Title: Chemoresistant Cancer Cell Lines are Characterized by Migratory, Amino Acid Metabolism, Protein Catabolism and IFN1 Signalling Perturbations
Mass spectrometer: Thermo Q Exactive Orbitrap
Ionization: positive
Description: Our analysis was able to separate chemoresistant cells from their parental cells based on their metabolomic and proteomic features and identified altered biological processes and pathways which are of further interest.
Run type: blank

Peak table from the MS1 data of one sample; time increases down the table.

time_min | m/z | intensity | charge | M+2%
14.06 | 324.826 | 5.7e5 | - | -
14.06 | 380.926 | 5.0e5 | - | -
14.06 | 675.840 | 4.2e5 | - | -
14.08 | 104.959 | 4.0e5 | - | -
14.09 | 874.304 | 6.4e5 | - | -
14.09 | 105.957 | 4.1e5 | - | -
14.09 | 114.531 | 3.4e5 | - | -
14.11 | 464.917 | 5.5e5 | - | -
14.11 | 948.775 | 5.2e5 | - | -
14.12 | 144.936 | 9.3e5 | - | -
14.12 | 404.886 | 7.0e5 | - | -
14.12 | 739.816 | 5.7e5 | - | -
14.12 | 244.202 | 5.7e5 | - | -
14.12 | 444.906 | 5.6e5 | - | -
14.12 | 104.071 | 5.4e5 | - | -
14.12 | 173.079 | 4.9e5 | - | -
14.12 | 212.085 | 4.4e5 | - | -
14.14 | 128.914 | 1.0e6 | - | -
14.14 | 86.536 | 6.6e5 | - | -
14.14 | 146.934 | 4.5e5 | - | -
14.15 | 832.812 | 6.7e5 | - | -
14.15 | 563.893 | 5.2e5 | - | -
14.15 | 610.814 | 4.4e5 | - | -
14.15 | 229.181 | 3.5e5 | - | -
14.17 | 104.008 | 5.5e5 | - | -
14.17 | 98.310 | 5.1e5 | - | -
14.17 | 393.864 | 4.9e5 | - | -
14.17 | 217.105 | 4.4e5 | - | -
14.18 | 780.833 | 7.3e5 | - | -
14.18 | 812.305 | 5.8e5 | - | -
14.18 | 1054.757 | 4.7e5 | - | -
14.20 | 233.927 | 6.3e5 | - | -
14.20 | 89.107 | 5.4e5 | - | -
14.23 | 843.804 | 8.2e5 | - | -
14.23 | 116.071 | 5.5e5 | - | -
14.23 | 213.940 | 5.2e5 | - | -
14.23 | 548.822 | 4.7e5 | - | -
14.24 | 128.916 | 8.8e5 | - | -
14.24 | 88.979 | 7.9e5 | - | -
14.24 | 854.294 | 5.6e5 | - | -
14.26 | 373.734 | 9.2e5 | - | -
14.26 | 98.310 | 6.5e5 | - | -
14.26 | 186.957 | 5.9e5 | - | -
14.26 | 916.294 | 5.6e5 | 2 | -
14.27 | 253.932 | 5.6e5 | - | -
14.29 | 780.828 | 7.7e5 | - | -
14.29 | 759.822 | 7.6e5 | - | -
14.29 | 352.755 | 6.0e5 | - | -
14.29 | 382.880 | 5.6e5 | - | -
14.29 | 1137.240 | 5.4e5 | - | -
14.29 | 90.091 | 5.3e5 | - | -
14.29 | 104.107 | 5.1e5 | - | -
14.29 | 105.957 | 3.5e5 | - | -
14.30 | 237.923 | 5.2e5 | - | -
14.30 | 380.926 | 5.0e5 | - | -
14.32 | 145.028 | 7.5e5 | - | -
14.32 | 770.313 | 6.6e5 | - | -
14.32 | 664.348 | 6.4e5 | 2 | -
14.32 | 146.996 | 5.1e5 | - | -
14.32 | 832.814 | 4.9e5 | - | -
14.33 | 144.959 | 1.2e6 | - | -
14.33 | 128.994 | 8.9e5 | - | -
14.33 | 169.980 | 7.4e5 | - | -
14.33 | 1095.249 | 5.8e5 | - | -
14.33 | 249.185 | 5.5e5 | - | -
14.35 | 98.310 | 7.3e5 | - | -
14.35 | 665.820 | 6.3e5 | - | -
14.35 | 234.893 | 4.8e5 | - | -
14.36 | 804.756 | 9.3e5 | - | -
14.36 | 146.968 | 8.2e5 | - | -
14.36 | 425.868 | 5.3e5 | - | -
14.36 | 89.107 | 5.0e5 | - | -
14.36 | 128.071 | 4.7e5 | - | -
14.38 | 548.909 | 6.4e5 | - | -
14.38 | 415.223 | 6.0e5 | - | -
14.38 | 244.202 | 6.0e5 | - | -
14.38 | 402.854 | 5.9e5 | - | -
14.38 | 372.011 | 5.7e5 | - | -
14.38 | 444.905 | 5.1e5 | - | -
14.39 | 464.858 | 5.4e5 | - | -
14.41 | 88.978 | 9.0e5 | - | -
14.41 | 703.499 | 8.2e5 | - | -
14.41 | 351.273 | 5.6e5 | - | -
14.41 | 119.090 | 4.1e5 | - | -
14.45 | 105.199 | 5.1e5 | - | -
14.47 | 843.804 | 6.6e5 | - | -
14.48 | 146.960 | 6.1e5 | - | -
14.48 | 382.880 | 5.4e5 | - | -
14.48 | 488.870 | 5.3e5 | - | -
14.50 | 98.310 | 7.7e5 | - | -
14.50 | 728.320 | 6.1e5 | - | -
14.50 | 168.919 | 3.9e5 | - | -
14.51 | 874.303 | 1.0e6 | 2 | -
14.51 | 186.957 | 6.3e5 | - | -
14.51 | 1106.241 | 5.3e5 | - | -
14.53 | 128.915 | 1.1e6 | - | -
14.53 | 146.993 | 8.5e5 | - | -
14.53 | 675.840 | 6.2e5 | - | -
14.56 | 88.979 | 1.0e6 | - | -
14.56 | 425.868 | 6.4e5 | - | -
14.56 | 938.277 | 6.4e5 | - | -
14.56 | 448.851 | 6.0e5 | - | -
14.56 | 95.868 | 5.4e5 | - | -
14.56 | 105.957 | 4.4e5 | - | -
14.57 | 780.830 | 1.1e6 | - | -
14.57 | 1064.251 | 8.3e5 | - | -
14.57 | 707.811 | 7.7e5 | - | -
14.59 | 128.994 | 8.7e5 | - | -
14.59 | 145.030 | 6.1e5 | - | -
14.61 | 665.819 | 1.2e6 | - | -
14.61 | 749.802 | 1.1e6 | - | -
14.61 | 192.139 | 6.2e5 | - | -
14.62 | 1011.770 | 9.8e5 | - | -
14.62 | 404.887 | 7.0e5 | - | -
14.62 | 633.349 | 6.3e5 | - | -
14.62 | 249.185 | 6.2e5 | - | -
14.64 | 696.814 | 8.0e5 | - | -
14.64 | 826.738 | 6.8e5 | - | -
14.67 | 466.843 | 9.7e5 | - | -
14.67 | 896.787 | 7.7e5 | - | -
14.67 | 1034.722 | 6.5e5 | - | -
14.67 | 1251.724 | 6.2e5 | - | -
14.67 | 144.939 | 4.9e5 | - | -
14.68 | 128.991 | 1.1e6 | - | -
14.68 | 147.002 | 7.3e5 | - | -
14.68 | 145.027 | 7.2e5 | - | -
14.68 | 253.932 | 6.1e5 | - | -
14.68 | 254.932 | 4.8e5 | - | -
14.70 | 790.822 | 1.1e6 | - | -
14.70 | 146.997 | 5.8e5 | - | -
14.70 | 442.876 | 3.1e5 | - | -
14.71 | 874.805 | 8.1e5 | - | -
14.71 | 907.778 | 7.5e5 | - | -
14.71 | 212.897 | 6.4e5 | - | -
14.73 | 88.979 | 1.0e6 | - | -
14.73 | 105.957 | 4.4e5 | - | -
14.74 | 1084.258 | 8.2e5 | - | -
14.74 | 716.764 | 6.4e5 | - | -
14.74 | 464.917 | 6.2e5 | - | -
14.74 | 213.939 | 5.0e5 | - | -
14.74 | 509.850 | 4.8e5 | - | -
14.76 | 970.776 | 8.3e5 | - | -
14.77 | 86.536 | 9.6e5 | - | -
14.77 | 1042.267 | 8.7e5 | - | -
14.79 | 623.829 | 7.9e5 | - | -
14.79 | 188.176 | 7.6e5 | - | -
14.79 | 105.199 | 5.3e5 | - | -
14.80 | 88.979 | 1.1e6 | - | -
14.80 | 748.831 | 9.7e5 | - | -
14.80 | 146.968 | 6.4e5 | - | -
14.80 | 1126.253 | 5.7e5 | - | -
14.80 | 1179.735 | 5.0e5 | - | -
14.80 | 907.278 | 4.8e5 | - | -
14.82 | 675.340 | 1.0e6 | - | -
14.82 | 156.077 | 5.7e5 | - | -
14.85 | 144.963 | 1.0e6 | - | -
14.85 | 404.734 | 9.5e5 | - | -
14.85 | 1169.717 | 7.8e5 | - | -
14.85 | 770.813 | 6.7e5 | - | -
14.85 | 145.029 | 6.6e5 | - | -
14.85 | 215.035 | 4.0e5 | - | -
14.86 | 402.910 | 6.5e5 | - | -
14.86 | 296.936 | 6.3e5 | - | -
14.86 | 91.421 | 4.2e5 | - | -
14.88 | 404.887 | 9.6e5 | - | -
14.88 | 98.311 | 8.9e5 | - | -
14.88 | 1085.732 | 5.5e5 | - | -
14.88 | 448.851 | 4.5e5 | - | -
14.89 | 373.734 | 1.2e6 | - | -
14.89 | 128.993 | 1.2e6 | - | -
14.89 | 88.979 | 1.2e6 | - | -
14.89 | 1054.752 | 1.1e6 | - | -
14.89 | 1264.691 | 4.8e5 | - | -
14.92 | 1148.232 | 9.0e5 | - | -
14.92 | 790.821 | 8.9e5 | - | -
14.92 | 253.932 | 6.1e5 | - | -
14.92 | 1199.743 | 4.9e5 | - | -
14.94 | 144.967 | 8.3e5 | - | -
14.94 | 820.818 | 8.0e5 | - | -
14.94 | 791.795 | 6.6e5 | - | -
14.95 | 1011.767 | 1.2e6 | - | -
14.95 | 959.755 | 9.2e5 | - | -
14.95 | 402.854 | 6.9e5 | - | -
14.95 | 716.764 | 6.6e5 | - | -
14.95 | 95.868 | 6.3e5 | - | -
14.97 | 442.876 | 4.6e5 | - | -
14.98 | 665.817 | 8.7e5 | - | -
15.00 | 86.536 | 9.6e5 | - | -
15.00 | 464.335 | 6.7e5 | - | -
15.00 | 622.357 | 5.0e5 | - | -
15.00 | 131.962 | 4.6e5 | - | -
15.01 | 1000.276 | 1.2e6 | - | -
15.01 | 234.893 | 7.0e5 | - | -
15.03 | 464.917 | 6.7e5 | - | -
15.03 | 123.055 | 6.6e5 | - | -
15.03 | 210.899 | 5.2e5 | - | -
15.04 | 686.330 | 9.2e5 | - | -
15.04 | 656.834 | 8.8e5 | - | -
15.04 | 764.738 | 6.1e5 | - | -
15.04 | 212.897 | 5.0e5 | - | -
15.06 | 145.026 | 5.3e5 | - | -
15.07 | 98.310 | 9.9e5 | - | -
15.07 | 466.843 | 8.1e5 | - | -
15.10 | 381.879 | 1.2e6 | - | -
15.10 | 144.998 | 1.0e6 | - | -
15.10 | 958.788 | 7.4e5 | - | -
15.10 | 402.854 | 7.1e5 | - | -
15.10 | 896.787 | 6.3e5 | - | -
15.12 | 173.078 | 7.0e5 | - | -
15.13 | 144.960 | 1.0e6 | - | -
15.13 | 209.973 | 9.8e5 | - | -
15.13 | 168.970 | 5.8e5 | - | -
15.15 | 382.880 | 9.6e5 | - | -
15.15 | 196.884 | 5.7e5 | - | -
15.15 | 107.639 | 3.5e5 | - | -
15.16 | 1075.742 | 1.1e6 | - | -
15.16 | 129.052 | 3.8e5 | - | -
15.18 | 98.310 | 1.0e6 | - | -
15.18 | 95.868 | 6.5e5 | - | -
15.19 | 168.931 | 8.7e5 | - | -
15.19 | 686.331 | 8.2e5 | - | -
15.19 | 363.244 | 7.6e5 | - | -
15.19 | 633.349 | 7.6e5 | - | -
15.21 | 980.267 | 1.1e6 | - | -
15.21 | 812.803 | 7.7e5 | - | -
15.21 | 866.756 | 7.6e5 | - | -
15.22 | 959.757 | 8.6e5 | - | -
15.22 | 186.957 | 7.9e5 | - | -
15.22 | 380.926 | 7.2e5 | - | -
15.22 | 114.531 | 7.0e5 | - | -
15.24 | 466.888 | 1.1e6 | - | -
15.24 | 89.107 | 5.1e5 | - | -
15.24 | 254.933 | 4.7e5 | - | -
15.25 | 404.734 | 1.2e6 | - | -
15.25 | 275.939 | 8.3e5 | - | -
15.25 | 610.814 | 7.7e5 | - | -
15.25 | 442.876 | 4.5e5 | - | -
15.27 | 234.893 | 6.7e5 | - | -
15.27 | 276.941 | 5.8e5 | - | -
15.27 | 212.897 | 4.8e5 | - | -
15.28 | 95.868 | 6.9e5 | - | -
15.28 | 249.185 | 6.5e5 | - | -
15.28 | 824.800 | 6.2e5 | - | -
15.30 | 950.739 | 1.0e6 | - | -
15.30 | 131.961 | 4.1e5 | - | -
15.30 | 100.753 | 3.9e5 | - | -
15.31 | 1042.268 | 1.1e6 | - | -
15.31 | 706.841 | 9.3e5 | - | -
15.31 | 103.959 | 5.1e5 | - | -
15.33 | 820.822 | 8.2e5 | - | -
15.34 | 145.028 | 5.7e5 | - | -
15.36 | 749.801 | 1.1e6 | - | -
15.36 | 98.310 | 1.1e6 | - | -
15.36 | 296.904 | 8.1e5 | - | -
15.36 | 958.788 | 6.6e5 | - | -
15.36 | 196.884 | 5.3e5 | - | -
15.40 | 86.537 | 1.1e6 | - | -
15.40 | 623.828 | 9.3e5 | - | -
15.40 | 1064.751 | 9.0e5 | - | -
15.42 | 144.967 | 9.3e5 | - | -
15.42 | 716.895 | 6.2e5 | - | -
15.42 | 106.086 | 5.8e5 | - | -
15.42 | 1159.226 | 5.3e5 | - | -
15.43 | 949.265 | 6.7e5 | - | -
15.45 | 559.856 | 1.2e6 | - | -
15.45 | 212.033 | 1.1e6 | - | -
15.45 | 854.795 | 9.8e5 | - | -
15.45 | 444.906 | 9.1e5 | - | -
15.45 | 380.926 | 7.6e5 | - | -
15.47 | 1084.260 | 9.7e5 | - | -
15.47 | 1211.705 | 9.4e5 | - | -
15.47 | 402.910 | 7.0e5 | - | -
15.47 | 173.078 | 5.9e5 | - | -
15.47 | 509.851 | 5.3e5 | - | -
15.47 | 91.421 | 4.7e5 | - | -
15.48 | 1190.723 | 9.0e5 | - | -
15.48 | 340.761 | 7.0e5 | - | -
15.48 | 884.704 | 6.7e5 | - | -
15.50 | 1169.716 | 1.1e6 | - | -
15.50 | 499.830 | 7.8e5 | - | -
15.50 | 171.113 | 5.3e5 | - | -
15.50 | 100.753 | 3.8e5 | - | -
15.51 | 980.768 | 9.4e5 | - | -
15.51 | 145.003 | 6.7e5 | - | -
15.51 | 694.910 | 6.6e5 | - | -
15.51 | 95.060 | 5.4e5 | - | -
15.53 | 991.759 | 8.0e5 | - | -
15.53 | 213.939 | 6.9e5 | - | -
15.53 | 103.959 | 4.8e5 | - | -
15.54 | 1148.734 | 1.1e6 | - | -
15.54 | 318.885 | 9.7e5 | - | -
15.54 | 1126.250 | 9.6e5 | - | -
15.54 | 296.904 | 9.2e5 | - | -
15.54 | 107.642 | 8.5e5 | - | -
15.54 | 610.813 | 6.5e5 | - | -
15.54 | 104.107 | 4.7e5 | - | -
15.56 | 904.802 | 8.7e5 | - | -
15.56 | 1263.219 | 7.9e5 | - | -
15.56 | 464.917 | 7.1e5 | - | -
15.56 | 105.199 | 6.7e5 | - | -
15.56 | 92.058 | 5.2e5 | - | -
15.57 | 1000.778 | 1.2e6 | - | -
15.57 | 188.176 | 1.1e6 | - | -
15.57 | 95.868 | 8.0e5 | - | -
15.57 | 610.917 | 6.9e5 | - | -
15.57 | 1042.772 | 6.4e5 | - | -
15.57 | 910.716 | 6.1e5 | - | -
15.57 | 126.301 | 5.5e5 | - | -
15.59 | 426.216 | 1.0e6 | - | -
15.59 | 958.787 | 8.2e5 | - | -
15.59 | 694.785 | 7.6e5 | - | -
15.59 | 446.816 | 7.3e5 | - | -
15.59 | 622.358 | 6.6e5 | - | -
15.60 | 1264.688 | 1.0e6 | - | -
15.60 | 1022.760 | 8.6e5 | - | -
15.60 | 107.639 | 5.2e5 | - | -
15.62 | 1034.721 | 1.2e6 | - | -
15.62 | 1117.231 | 9.4e5 | - | -
15.62 | 1075.239 | 6.0e5 | - | -
15.62 | 116.970 | 5.5e5 | - | -
15.63 | 404.734 | 8.4e5 | - | -
15.65 | 86.536 | 1.0e6 | - | -
15.65 | 464.858 | 9.0e5 | - | -
15.66 | 1179.733 | 1.2e6 | - | -
15.66 | 98.311 | 1.2e6 | - | -
15.66 | 135.636 | 7.0e5 | - | -
15.66 | 415.726 | 6.2e5 | - | -
15.68 | 1127.720 | 1.0e6 | - | -
15.68 | 92.059 | 4.9e5 | - | -
15.68 | 93.645 | 4.8e5 | - | -
15.69 | 234.893 | 9.4e5 | - | -
15.69 | 610.813 | 7.1e5 | - | -
15.69 | 91.421 | 5.1e5 | - | -
15.72 | 425.868 | 1.2e6 | - | -
15.72 | 236.917 | 9.5e5 | - | -
15.72 | 623.828 | 9.5e5 | - | -
15.72 | 865.287 | 8.4e5 | - | -
15.72 | 1042.771 | 6.2e5 | - | -
15.72 | 105.199 | 6.0e5 | - | -
15.72 | 446.817 | 4.5e5 | - | -
15.74 | 1064.752 | 1.0e6 | - | -
15.74 | 1168.243 | 9.2e5 | - | -
15.74 | 116.973 | 8.7e5 | - | -
15.74 | 770.813 | 8.6e5 | - | -
15.74 | 448.852 | 8.2e5 | - | -
15.74 | 212.946 | 7.2e5 | - | -
15.74 | 212.095 | 5.8e5 | - | -
15.75 | 1232.217 | 1.2e6 | - | -
15.77 | 812.805 | 1.2e6 | - | -
15.77 | 426.869 | 5.6e5 | - | -
15.78 | 145.002 | 1.2e6 | - | -
15.78 | 144.962 | 8.7e5 | - | -
15.78 | 664.850 | 7.6e5 | - | -
15.80 | 612.832 | 8.6e5 | - | -
15.80 | 703.498 | 5.8e5 | - | -
15.81 | 1201.216 | 6.8e5 | - | -
15.81 | 679.509 | 5.8e5 | - | -
15.81 | 127.970 | 5.0e5 | - | -
15.83 | 1056.703 | 7.6e5 | - | -
15.83 | 95.868 | 7.2e5 | - | -
15.83 | 728.822 | 6.9e5 | - | -
15.83 | 123.862 | 6.5e5 | - | -
15.84 | 938.779 | 1.1e6 | - | -
15.84 | 677.814 | 9.6e5 | - | -
15.84 | 464.857 | 9.4e5 | - | -
15.84 | 509.850 | 6.8e5 | - | -
15.84 | 296.936 | 6.2e5 | - | -
15.84 | 442.876 | 4.6e5 | - | -
15.84 | 415.725 | 4.5e5 | - | -
15.86 | 1251.723 | 1.1e6 | - | -
15.86 | 1148.732 | 9.8e5 | - | -
15.86 | 253.932 | 8.6e5 | - | -
15.86 | 644.341 | 5.6e5 | - | -
15.87 | 832.815 | 1.2e6 | - | -
15.87 | 991.760 | 6.3e5 | - | -
15.87 | 92.058 | 4.8e5 | - | -
15.89 | 770.313 | 1.0e6 | - | -
15.89 | 360.923 | 9.8e5 | - | -
15.89 | 393.864 | 8.6e5 | - | -
15.89 | 126.305 | 8.6e5 | - | -
15.89 | 716.896 | 6.1e5 | - | -
15.89 | 145.028 | 5.3e5 | - | -
15.90 | 105.988 | 1.0e6 | - | -
15.90 | 426.215 | 9.7e5 | - | -
15.90 | 949.269 | 9.0e5 | - | -
15.90 | 1084.259 | 8.1e5 | 2 | -
15.90 | 958.787 | 8.0e5 | - | -
15.90 | 95.867 | 6.9e5 | - | -
15.90 | 126.301 | 6.1e5 | - | -
15.90 | 499.829 | 6.0e5 | - | -
15.92 | 144.936 | 5.0e5 | - | -
15.93 | 98.311 | 1.2e6 | - | -
15.93 | 581.840 | 8.4e5 | - | -
15.93 | 402.910 | 7.7e5 | - | -
15.95 | 548.821 | 8.0e5 | - | -
15.96 | 144.970 | 1.1e6 | - | -
15.96 | 866.753 | 9.3e5 | - | -
15.96 | 854.795 | 8.9e5 | - | -
15.96 | 95.868 | 8.2e5 | - | -
15.98 | 812.304 | 1.1e6 | - | -
